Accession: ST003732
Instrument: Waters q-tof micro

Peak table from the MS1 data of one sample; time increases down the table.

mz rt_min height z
722.508 5.95 1.5e3 -
711.534 5.95 2.5e3 -
673.518 5.95 1.9e3 1
922.728 5.95 1.4e3 -
631.528 5.96 4.2e3 1
657.549 5.96 2.3e3 -
632.525 5.96 1.9e3 -
890.647 5.96 1.6e3 -
877.676 5.96 1.5e3 -
647.502 5.96 4.3e3 1
921.712 5.96 2.8e3 -
626.571 5.96 2.3e3 -
704.674 5.96 1.6e3 -
826.673 5.97 4.3e3 -
791.553 5.97 1.8e3 -
632.552 5.97 2.6e3 -
853.660 5.98 1.1e4 1
788.648 5.98 1.5e3 -
766.656 5.98 1.2e4 1
830.662 5.98 1.0e4 1
822.621 5.98 9.9e3 1
905.672 5.98 6.5e3 1
856.679 5.99 1.2e4 1
826.658 5.99 9.7e3 -
653.548 5.99 3.7e3 1
669.525 5.99 3.6e3 -
622.614 5.99 3.1e3 -
770.595 5.99 1.9e3 -
604.600 5.99 1.9e3 1
646.614 5.99 8.3e3 1
878.670 5.99 3.3e3 1
1022.756 5.99 1.7e3 1
605.517 5.99 1.6e3 -
808.627 6.00 5.7e3 1
852.656 6.00 5.6e3 -
850.672 6.00 5.4e3 -
842.703 6.00 3.2e3 1
704.666 6.00 7.0e3 1
801.669 6.00 6.5e3 1
882.692 6.00 2.3e3 1
